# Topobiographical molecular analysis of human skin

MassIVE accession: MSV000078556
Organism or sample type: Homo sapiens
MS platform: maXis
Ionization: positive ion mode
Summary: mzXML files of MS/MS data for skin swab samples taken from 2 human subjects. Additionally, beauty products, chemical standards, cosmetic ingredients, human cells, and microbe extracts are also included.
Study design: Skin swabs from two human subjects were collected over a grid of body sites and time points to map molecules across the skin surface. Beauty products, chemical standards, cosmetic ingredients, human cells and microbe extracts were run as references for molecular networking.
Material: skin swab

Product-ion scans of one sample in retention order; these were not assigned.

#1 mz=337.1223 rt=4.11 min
Product m/z	335.183	335.221	239.974	183.103	123.084	181.080	129.067	243.092	131.078	212.855	235.132	149.062	320.193	112.966
Abundance	100	73	65	60	58	58	56	56	54	52	52	48	48	44

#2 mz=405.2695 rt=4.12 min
Product m/z	387.237	245.139	369.225	217.143	388.241	227.127	171.102	189.111	285.168	370.229	389.242	293.214	172.105	385.222
Abundance	100	32	25	19	16	14	14	6	5	5	4	4	4	4

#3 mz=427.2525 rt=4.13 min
Product m/z	425.216	353.119	230.089	114.101	119.086	139.075	189.105	405.731	129.997	157.086	208.139	261.112	399.161	115.023
Abundance	100	29	27	25	25	25	24	24	23	23	23	23	23	22

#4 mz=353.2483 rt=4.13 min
Product m/z	351.216	117.071	109.098	136.885	278.217	203.112	330.044	334.252	343.070	131.086	159.113	181.088	200.119	221.156
Abundance	100	29	24	22	21	20	20	20	20	19	19	19	19	19

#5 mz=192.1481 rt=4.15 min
Product m/z	119.050	105.034	91.055	135.114	120.053	123.044	136.119	92.060	118.064	133.114	107.087	137.096	139.010	159.121
Abundance	100	38	24	21	19	18	15	11	10	10	10	9	9	9

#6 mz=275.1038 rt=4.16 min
Product m/z	205.075	273.233	105.035	147.116	111.116	251.027	175.112	189.136	126.049	153.134	160.985	237.112	115.057	131.085
Abundance	100	100	96	96	92	92	88	88	85	85	85	85	77	77

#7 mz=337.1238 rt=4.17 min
Product m/z	335.221	257.061	311.065	301.213	271.047	285.148	207.059	183.049	251.112	319.083	171.117	296.045	140.006	250.095
Abundance	100	60	60	55	53	53	51	47	47	47	45	45	43	43

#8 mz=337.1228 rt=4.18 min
Product m/z	335.179	335.219	239.971	211.098	221.114	237.032	105.039	125.095	149.055	209.130	241.139	182.090	203.126	212.087
Abundance	100	85	52	44	44	41	39	39	39	39	39	38	38	38

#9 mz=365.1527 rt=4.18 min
Product m/z	363.172	363.211	243.099	124.092	109.102	233.124	244.747	214.131	165.121	273.060	275.101	159.121	270.144	107.055
Abundance	100	52	51	40	38	35	35	33	32	32	32	30	30	29

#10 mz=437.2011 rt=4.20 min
Product m/z	435.271	377.157	235.137	317.134	378.166	175.113	119.086	379.172	99.048	244.063	386.238	130.085	257.147	271.092
Abundance	100	82	25	21	17	17	14	14	13	12	12	11	11	11

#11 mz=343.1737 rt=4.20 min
Product m/z	163.075	105.034	267.160	155.104	164.078	326.232	244.091	141.092	291.210	106.040	316.128	259.092	259.217	261.148
Abundance	100	39	13	8	8	8	8	6	6	6	6	6	6	6

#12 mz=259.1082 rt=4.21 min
Product m/z	164.079	151.137	241.139	245.071	105.035	144.096	171.099	213.119	215.194	244.100	245.130	125.090	150.022	177.078
Abundance	100	42	40	40	38	38	38	38	38	37	37	35	35	35

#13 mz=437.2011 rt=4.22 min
Product m/z	377.151	435.233	416.233	379.166	227.132	245.142	235.132	246.135	229.131	403.246	236.140	295.166	219.100	123.041
Abundance	100	45	30	27	26	26	25	25	24	23	21	21	20	20

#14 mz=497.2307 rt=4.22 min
Product m/z	259.093	261.108	260.096	262.115	227.130	284.094	495.215	495.269	437.164	361.287	231.055	117.068	245.098	359.232
Abundance	100	47	24	11	5	5	5	5	5	4	4	3	3	3

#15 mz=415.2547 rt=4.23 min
Product m/z	171.101	227.127	125.096	397.220	189.112	261.110	153.091	228.131	245.138	135.076	259.095	172.104	190.116	249.149
Abundance	100	67	48	48	34	22	14	14	13	12	12	11	9	9

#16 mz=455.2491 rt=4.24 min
Product m/z	239.126	267.117	125.096	211.093	440.242	245.067	259.094	384.163	417.230	447.157	240.129	355.668	99.106	324.043
Abundance	100	18	13	12	11	11	11	11	9	9	9	8	8	8

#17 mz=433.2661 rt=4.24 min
Product m/z	245.138	227.128	415.231	397.221	246.142	416.234	171.102	125.096	228.130	398.224	97.100	189.113	190.115	229.132
Abundance	100	60	50	26	14	12	12	11	9	7	4	3	3	3

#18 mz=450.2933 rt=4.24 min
Product m/z	245.138	227.126	415.232	246.142	233.077	397.220	416.233	228.133	171.102	398.226	97.102	333.167	109.100	267.194
Abundance	100	56	53	17	15	13	13	9	8	8	6	6	5	5

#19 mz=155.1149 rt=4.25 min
Product m/z	109.101	137.095	110.105	95.052	93.072	95.087	119.088	138.100	96.090	123.035	117.073	125.984	91.054	99.043
Abundance	100	40	31	16	10	10	8	7	6	6	6	6	5	5

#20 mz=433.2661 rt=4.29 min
Product m/z	415.232	227.128	245.138	397.221	416.236	228.132	171.101	398.226	246.142	189.111	417.239	125.097
Abundance	100	85	63	32	21	17	12	8	8	7	7	3

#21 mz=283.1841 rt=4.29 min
Product m/z	107.048	108.051	247.239	160.055	238.151	189.127	195.035	239.118	99.082	147.083	164.154	176.116	211.159	105.031
Abundance	100	10	9	9	9	8	8	8	8	7	7	7	7	7

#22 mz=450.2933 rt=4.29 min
Product m/z	415.233	227.128	245.140	397.222	416.236	398.223	228.132	417.232	107.085	153.089	141.090	171.101	246.140	447.233
Abundance	100	73	70	23	16	14	10	8	7	7	6	6	5	5

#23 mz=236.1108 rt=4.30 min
Product m/z	163.075	105.033	229.055	160.121	209.048	223.109	189.040	155.037	127.008	209.178	220.143	222.100	135.083	160.988
Abundance	100	25	20	20	20	18	18	16	16	15	15	15	14	14

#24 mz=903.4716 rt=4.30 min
Product m/z	471.186	301.096	227.056	472.194	245.066	283.082	263.079	195.102	302.105	125.059	209.053	246.074	319.107	487.159
Abundance	100	46	34	30	25	24	18	15	15	13	12	12	11	11

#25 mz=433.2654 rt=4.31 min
Product m/z	415.233	227.128	245.138	397.220	171.100	416.238	398.224	228.128	417.243	246.140	125.095	172.107	189.110	431.235
Abundance	100	88	57	32	16	16	12	12	10	7	7	5	4	4

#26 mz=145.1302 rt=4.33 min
Product m/z	103.076	109.102	117.092	115.075	97.101	116.077	101.093	111.078	128.061	119.084	99.080
Abundance	100	67	59	34	30	22	20	17	16	16	15

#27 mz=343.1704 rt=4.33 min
Product m/z	163.075	105.033	164.079	325.197	293.212	291.194	107.050	165.078	265.178	211.129	327.192	139.007	135.115	201.075
Abundance	100	43	14	13	11	8	7	7	7	7	6	6	5	5

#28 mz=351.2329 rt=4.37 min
Product m/z	349.196	99.084	105.066	169.084	275.164	277.130	294.019	324.150	124.123	127.111	168.150	201.060	271.050	291.095
Abundance	100	22	18	18	18	18	17	17	16	16	16	16	16	16

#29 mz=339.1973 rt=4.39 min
Product m/z	337.105	337.199	323.095	262.180	263.163	265.176	299.190	163.075	312.125	211.089	275.165	286.163	290.149	178.080
Abundance	100	13	7	6	6	6	6	6	6	6	6	6	6	5

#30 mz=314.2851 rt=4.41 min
Product m/z	149.060	105.032	150.060	278.246	155.104	135.120	175.110	266.013	151.064	160.993	216.087	279.260	106.038	111.080
Abundance	100	39	22	21	11	10	10	10	9	9	9	9	9	9

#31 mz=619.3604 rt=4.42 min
Product m/z	457.281	291.122	255.228	273.249	337.099	125.059	365.131	203.056	385.180	293.173	617.322	279.103	366.149	493.173
Abundance	100	64	56	56	56	55	53	52	47	44	44	41	41	39

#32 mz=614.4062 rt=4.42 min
Product m/z	255.232	273.244	256.233	237.222	163.059	220.211	149.134	275.121	611.381	359.240	509.771	210.131	325.110	446.149
Abundance	100	26	17	10	10	9	9	9	8	8	8	7	7	6

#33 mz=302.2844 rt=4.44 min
Product m/z	266.248	236.238	267.251	284.256	267.199	264.231	263.101	225.148	109.101	183.175	207.138	105.039	237.239	238.111
Abundance	100	29	25	9	7	7	6	6	6	6	4	4	4	4

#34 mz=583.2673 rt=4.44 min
Product m/z	133.087	143.085	581.331	129.064	267.153	565.285	581.373	177.112	581.216	124.076	169.923	447.738	267.123	199.119
Abundance	100	88	88	84	75	75	75	65	65	59	57	57	55	53

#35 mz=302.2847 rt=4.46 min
Product m/z	266.248	267.251	236.237	284.258	183.173	267.198	254.243	95.085	135.120	249.220	248.236	200.204	141.093	225.147
Abundance	100	20	19	9	8	7	7	6	6	6	6	6	5	5

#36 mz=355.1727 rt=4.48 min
Product m/z	295.130	253.122	211.076	253.084	353.232	199.074	241.088	212.078	296.134	237.090	131.049	107.048	335.211	254.123
Abundance	100	44	34	28	24	23	18	18	17	14	13	11	10	9

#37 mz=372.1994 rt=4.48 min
Product m/z	295.132	211.075	132.056	253.118	237.089	199.079	296.136	241.084	217.194	121.102	105.034	247.172	253.083	107.053
Abundance	100	37	19	17	14	14	13	11	8	7	7	7	7	7

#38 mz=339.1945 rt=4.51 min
Product m/z	337.104	147.083	109.100	219.082	215.139	219.120	236.093	163.076	279.056	167.106	194.131	234.129	239.164	311.054
Abundance	100	7	6	4	4	4	4	4	4	3	3	3	3	3

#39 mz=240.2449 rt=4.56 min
Product m/z	163.075	105.033	164.081	183.175	147.085	147.107	95.084	155.111	200.167	123.046	184.181	220.104	123.117	153.028
Abundance	100	41	26	22	11	10	9	9	9	9	9	9	8	8

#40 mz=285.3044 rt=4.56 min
Product m/z	240.233	241.234	109.100	197.082	143.036	205.135	173.116	200.134	96.083	124.121	209.141	221.147	106.040	98.065
Abundance	100	65	52	38	34	34	33	32	31	31	31	28	27	26

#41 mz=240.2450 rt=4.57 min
Product m/z	163.075	105.034	164.080	183.173	137.134	147.119	153.008	163.108	178.996	200.133	126.988	135.115	199.063	211.060
Abundance	100	62	26	25	12	11	11	11	11	11	10	10	10	10

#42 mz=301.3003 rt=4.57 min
Product m/z	240.232	241.234	121.101	299.180	175.073	127.109	145.088	240.199	109.098	279.209	299.111	93.072	239.143	272.151
Abundance	100	23	14	14	7	6	6	6	5	5	5	5	5	5

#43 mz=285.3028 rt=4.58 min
Product m/z	240.232	241.234	169.126	163.076	239.195	283.045	139.075	163.109	165.129	265.105	135.118	149.016	167.146	171.068
Abundance	100	49	38	37	34	34	32	32	32	32	31	31	31	31

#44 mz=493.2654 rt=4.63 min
Product m/z	239.131	490.245	261.108	227.136	121.098	123.042	473.329	475.302	491.305	149.057	245.080	329.207	212.108	289.083
Abundance	100	80	69	67	60	60	60	60	60	58	58	58	56	56

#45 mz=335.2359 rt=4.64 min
Product m/z	149.060	150.063	333.210	262.151	243.110	316.283	293.177	319.186	184.024	222.130	175.123	294.248	301.246	333.293
Abundance	100	92	65	49	40	39	36	34	32	32	31	31	31	31

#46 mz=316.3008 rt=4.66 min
Product m/z	149.060	280.263	298.273	105.034	150.066	281.270	106.039	262.250	298.219	279.201	214.211	280.100	299.153	235.129
Abundance	100	38	14	13	11	9	8	7	7	6	6	5	5	5

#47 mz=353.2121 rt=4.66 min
Product m/z	351.212	342.198	127.109	214.914	133.034	222.115	317.217	128.075	133.061	191.143	293.171	267.136	309.195	332.216
Abundance	100	43	40	40	38	37	37	35	35	35	35	34	34	34

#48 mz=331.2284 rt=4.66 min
Product m/z	149.059	171.101	189.112	105.033	150.061	125.096	313.200	172.106	295.194	295.229	97.103	106.039	280.206	329.154
Abundance	100	92	64	19	19	16	15	15	13	13	12	12	12	11

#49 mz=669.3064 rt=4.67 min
Product m/z	353.192	169.104	667.446	427.314	363.265	665.413	613.139	170.097	154.085	206.999	339.177	109.065	206.133	271.021
Abundance	100	75	68	61	55	55	52	50	48	48	46	45	45	45

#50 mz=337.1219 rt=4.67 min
Product m/z	335.214	335.181	203.058	149.057	176.114	248.159	274.139	295.132	296.134	151.083	295.054	125.097	223.150	139.078
Abundance	100	38	38	30	25	25	24	24	24	23	23	22	22	21

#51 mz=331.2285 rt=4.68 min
Product m/z	149.060	171.102	189.111	105.033	125.094	279.195	150.066	313.203	143.105	295.232	153.092	251.198	247.214	190.117
Abundance	100	83	37	28	21	17	11	11	9	8	8	8	7	7

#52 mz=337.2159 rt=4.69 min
Product m/z	335.223	335.181	139.111	221.132	167.109	204.048	219.091	157.098	163.086	194.021	236.231	239.127	273.133	294.176
Abundance	100	54	43	40	38	37	37	35	35	35	35	35	35	35

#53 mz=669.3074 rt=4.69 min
Product m/z	147.078	221.130	117.071	199.788	137.064	246.111	370.715	123.117	178.119	223.150	95.050	227.139	247.104	345.181
Abundance	100	95	87	82	77	72	72	69	69	69	67	67	67	67

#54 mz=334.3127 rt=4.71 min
Product m/z	149.058	105.032	150.063	317.286	316.284	299.269	153.057	133.105	309.066	150.986	157.019	190.113	297.141	137.096
Abundance	100	58	50	28	17	16	14	13	13	12	12	12	12	11

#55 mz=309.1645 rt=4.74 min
Product m/z	137.061	185.096	293.211	267.100	162.065	235.075	107.049	133.064	229.086	161.059	277.122	163.073	291.198	115.056
Abundance	100	87	76	69	67	62	60	56	55	44	44	41	41	39

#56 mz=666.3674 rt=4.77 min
Product m/z	649.305	155.070	650.306	173.080	217.110	127.076	156.074	111.043	651.311	467.227	157.076	113.059	174.084	527.246
Abundance	100	58	46	20	14	14	13	12	11	6	6	5	5	5

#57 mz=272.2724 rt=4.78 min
Product m/z	254.248	255.251	105.033	269.814	224.237	236.244	245.117	270.291	139.106	125.096	135.081	217.135	217.159	252.943
Abundance	100	22	10	8	8	8	7	7	7	6	6	6	6	6

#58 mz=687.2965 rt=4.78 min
Product m/z	685.339	635.295	227.126	347.142	328.190	683.891	105.037	249.143	541.834	119.085	169.083	649.325	353.112	490.721
Abundance	100	81	77	77	68	64	62	60	60	57	57	57	55	55

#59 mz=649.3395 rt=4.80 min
Product m/z	155.069	337.104	338.102	335.216	605.283	197.124	107.052	647.353	217.106	305.175	111.045	347.183	647.411	464.215
Abundance	100	72	38	27	24	18	18	18	17	17	17	15	14	13

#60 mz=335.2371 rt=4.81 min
Product m/z	333.208	149.060	150.065	175.120	280.260	105.066	311.882	105.036	129.035	211.098	236.096	255.104	163.073	199.094
Abundance	100	76	64	35	33	30	30	29	28	28	28	27	26	26
